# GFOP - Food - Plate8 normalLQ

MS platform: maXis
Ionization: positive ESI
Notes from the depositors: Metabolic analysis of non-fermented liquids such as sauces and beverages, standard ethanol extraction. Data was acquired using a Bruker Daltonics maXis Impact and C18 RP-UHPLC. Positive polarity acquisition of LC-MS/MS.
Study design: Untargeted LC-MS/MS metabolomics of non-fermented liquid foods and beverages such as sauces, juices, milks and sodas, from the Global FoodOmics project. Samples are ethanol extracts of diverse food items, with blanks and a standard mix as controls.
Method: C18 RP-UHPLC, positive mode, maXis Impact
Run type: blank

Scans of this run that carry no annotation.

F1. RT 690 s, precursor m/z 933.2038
(796.5592) 7
(796.0607) 8
(745.4212) 15
(702.3984) 17
(701.3912) 33
(655.4406) 7
(583.4775) 7
(515.3179) 7
(308.2659) 21
(307.2631) 100
(264.2377) 9
(263.2370) 26
(245.2271) 15
(133.0858) 14

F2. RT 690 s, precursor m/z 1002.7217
(1002.7219) 31
(1000.0326) 5
(999.6968) 5
(999.3594) 5
(833.4648) 6
(701.3972) 5
(309.2794) 9
(308.2673) 22
(307.2642) 100
(263.2352) 18
(245.2263) 11
(239.1489) 4
(195.1238) 4
(133.0872) 12

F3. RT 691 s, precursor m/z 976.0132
(976.0146) 21
(790.4571) 8
(789.4451) 21
(548.3563) 4
(309.2796) 5
(308.2678) 25
(307.2632) 100
(264.2430) 5
(263.2375) 19
(245.2268) 10
(239.1505) 5
(188.1054) 6
(177.1122) 6
(133.0850) 8

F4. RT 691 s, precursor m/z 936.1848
(936.1820) 100
(795.5524) 6
(745.4197) 10
(702.3967) 8
(701.3988) 21
(655.4388) 4
(583.4709) 6
(309.2752) 4
(308.2669) 16
(307.2632) 68
(264.2454) 4
(263.2373) 15
(245.2261) 8
(133.0880) 5

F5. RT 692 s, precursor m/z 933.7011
(796.0610) 9
(795.5565) 10
(745.4218) 19
(702.4003) 10
(701.3971) 27
(583.4717) 6
(504.3277) 7
(308.2678) 22
(307.2644) 100
(264.2407) 7
(263.2377) 24
(245.2263) 7
(177.1147) 5
(133.0885) 9

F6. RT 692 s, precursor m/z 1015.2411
(1015.2382) 22
(1013.7016) 6
(1012.7477) 4
(1012.2308) 5
(309.2697) 7
(308.2680) 16
(307.2647) 100
(263.2375) 13
(245.2262) 6
(177.1112) 5
(133.0872) 6
(89.0606) 7

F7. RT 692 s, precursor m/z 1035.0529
(1035.0482) 31
(351.2973) 5
(328.2230) 5
(327.2013) 5
(309.2756) 6
(308.2670) 22
(307.2626) 100
(283.1759) 7
(264.2410) 4
(263.2372) 15
(245.2297) 6
(177.1159) 5
(133.0853) 7
(121.1015) 4

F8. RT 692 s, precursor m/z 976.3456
(976.3456) 16
(833.4712) 6
(790.4615) 6
(789.4448) 20
(699.4655) 5
(657.3646) 5
(559.3519) 4
(309.2723) 4
(308.2675) 23
(307.2642) 100
(263.2369) 17
(245.2261) 11
(177.1142) 5
(133.0866) 14

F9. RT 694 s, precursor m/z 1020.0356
(1020.0325) 29
(1017.7396) 6
(1017.2411) 8
(1016.7451) 6
(1016.2275) 13
(1015.7311) 5
(308.2668) 22
(307.2635) 100
(283.1776) 5
(281.2512) 5
(263.2384) 12
(245.2266) 8
(239.1486) 7
(133.0853) 16

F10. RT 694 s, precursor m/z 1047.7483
(1047.7506) 37
(1045.7494) 22
(1044.7227) 8
(1044.0607) 12
(1043.7092) 13
(308.2662) 19
(307.2641) 100
(283.1781) 7
(263.2363) 13
(245.2261) 10
(239.1488) 9
(177.1149) 6
(133.0859) 16
(109.1030) 5

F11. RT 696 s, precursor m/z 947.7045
(945.8143) 5
(945.6909) 5
(944.8103) 7
(746.4203) 9
(745.4198) 19
(517.4473) 12
(516.4438) 24
(308.2672) 21
(307.2639) 100
(263.2365) 20
(245.2244) 11
(177.1121) 6
(165.0912) 20
(133.0868) 12

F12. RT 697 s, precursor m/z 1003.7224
(1003.7288) 31
(1001.7208) 28
(1000.0255) 8
(999.6817) 4
(309.2795) 11
(308.2674) 28
(307.2625) 100
(264.2437) 6
(263.2363) 17
(245.2254) 6
(239.1490) 4
(177.1124) 7
(133.0876) 16
(89.0602) 4

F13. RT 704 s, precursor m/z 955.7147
(818.0756) 8
(817.5701) 8
(789.4460) 14
(746.4247) 14
(745.4202) 40
(677.9529) 8
(677.4553) 7
(537.3306) 10
(526.3419) 8
(308.2679) 19
(307.2635) 100
(281.2444) 6
(263.2373) 20
(245.2233) 7

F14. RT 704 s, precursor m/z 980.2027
(980.2079) 100
(977.0237) 6
(976.6829) 15
(976.3531) 13
(976.0134) 15
(789.4501) 20
(699.4664) 6
(548.3537) 6
(308.2667) 15
(307.2639) 97
(263.2372) 18
(245.2273) 10
(195.1232) 5
(133.0873) 8

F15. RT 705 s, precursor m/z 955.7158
(818.0681) 8
(817.5741) 8
(789.4438) 16
(746.4253) 12
(745.4195) 45
(677.9567) 6
(583.4736) 8
(526.3434) 7
(308.2670) 23
(307.2633) 100
(263.2374) 19
(245.2275) 12
(177.1137) 7
(133.0860) 8

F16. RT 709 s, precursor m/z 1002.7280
(1002.7246) 51
(1000.3608) 5
(1000.0272) 8
(999.7139) 5
(999.3625) 9
(919.5867) 5
(833.4665) 5
(310.2840) 5
(309.2762) 11
(308.2657) 18
(307.2621) 100
(263.2388) 15
(245.2252) 8
(133.0862) 7

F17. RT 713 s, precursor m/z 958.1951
(958.1918) 100
(818.0800) 4
(789.4478) 8
(746.4218) 8
(745.4191) 25
(677.9509) 5
(677.4508) 7
(583.4732) 5
(537.3379) 7
(526.3469) 4
(308.2683) 12
(307.2636) 51
(263.2358) 9
(245.2272) 6

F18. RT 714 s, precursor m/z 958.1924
(958.1959) 100
(818.0737) 5
(817.5723) 4
(789.4454) 7
(746.4221) 5
(745.4169) 16
(677.9524) 4
(677.4501) 6
(537.3360) 4
(526.3334) 4
(308.2673) 11
(307.2642) 44
(263.2384) 11
(245.2265) 5

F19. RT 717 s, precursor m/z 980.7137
(980.7080) 82
(977.3505) 5
(977.0176) 6
(976.6823) 17
(839.5908) 7
(789.4467) 22
(309.2738) 8
(308.2693) 29
(307.2623) 100
(263.2361) 23
(245.2241) 8
(177.1120) 5
(133.0898) 8
(89.0591) 5

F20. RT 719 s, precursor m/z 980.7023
(980.7086) 80
(977.3500) 6
(977.0089) 11
(976.6677) 8
(833.4738) 6
(790.4518) 11
(789.4464) 12
(309.2772) 6
(308.2659) 27
(307.2629) 100
(263.2419) 8
(245.2276) 17
(133.0849) 8
(89.0619) 7

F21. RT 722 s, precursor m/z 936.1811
(936.1810) 100
(796.0564) 8
(795.5559) 5
(746.4207) 5
(745.4206) 9
(702.3942) 5
(701.3958) 16
(655.9373) 5
(655.4407) 5
(583.4732) 5
(308.2707) 5
(307.2628) 39
(263.2374) 9
(245.2261) 8

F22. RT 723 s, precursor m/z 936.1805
(936.1824) 100
(796.0562) 6
(795.5587) 7
(746.4238) 4
(745.4202) 9
(702.3951) 6
(701.3927) 16
(655.4408) 6
(583.4693) 6
(515.3206) 4
(308.2665) 12
(307.2631) 39
(263.2372) 8
(245.2271) 7

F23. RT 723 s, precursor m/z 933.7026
(796.0683) 9
(795.5577) 14
(746.4224) 7
(745.4224) 24
(702.3951) 13
(701.3961) 38
(655.9435) 8
(655.4328) 10
(583.4692) 14
(504.3352) 9
(308.2669) 18
(307.2634) 100
(263.2375) 30
(245.2269) 22

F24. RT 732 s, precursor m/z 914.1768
(914.1724) 100
(774.0522) 7
(773.5406) 10
(701.3917) 11
(657.3650) 13
(633.4222) 7
(583.4631) 7
(309.2721) 6
(308.2664) 13
(307.2659) 41
(264.2416) 6
(263.2378) 20
(195.1216) 6
(133.0840) 6

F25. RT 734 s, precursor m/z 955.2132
(951.9895) 7
(951.6617) 11
(951.3240) 7
(789.4459) 8
(746.4365) 9
(745.4177) 32
(677.4533) 9
(583.4810) 8
(537.3326) 8
(308.2663) 23
(307.2635) 100
(263.2369) 30
(245.2270) 8
(144.0803) 9

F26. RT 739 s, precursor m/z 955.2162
(951.9931) 9
(951.6670) 10
(817.5759) 8
(789.4443) 11
(746.4276) 8
(745.4211) 19
(677.4534) 8
(526.8500) 8
(308.2668) 23
(307.2629) 100
(263.2372) 17
(245.2254) 9
(165.0960) 7
(133.0875) 17

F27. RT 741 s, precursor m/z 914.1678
(914.1696) 100
(701.3966) 8
(657.3723) 10
(633.9247) 5
(633.4292) 8
(583.4754) 7
(493.8035) 5
(308.2645) 6
(307.2623) 46
(245.2275) 11

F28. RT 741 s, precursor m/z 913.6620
(913.6626) 100
(774.0482) 7
(701.3882) 11
(658.3681) 10
(657.3668) 21
(633.4189) 6
(583.4658) 7
(493.8152) 6
(493.3073) 8
(308.2696) 13
(307.2638) 59
(263.2398) 14
(245.2253) 8

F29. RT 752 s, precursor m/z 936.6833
(936.6821) 100
(796.0554) 10
(795.5635) 11
(745.4197) 15
(702.3960) 7
(701.3926) 23
(655.9427) 6
(655.4434) 10
(583.4649) 8
(515.3217) 6
(308.2666) 12
(307.2632) 45
(263.2377) 13
(133.0858) 6

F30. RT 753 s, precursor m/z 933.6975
(931.9827) 14
(931.6525) 17
(796.0568) 12
(795.5607) 17
(745.4196) 12
(702.3909) 14
(701.3910) 44
(655.9363) 13
(655.4330) 10
(583.4659) 16
(308.2655) 18
(307.2635) 100
(263.2352) 27
(245.2254) 13
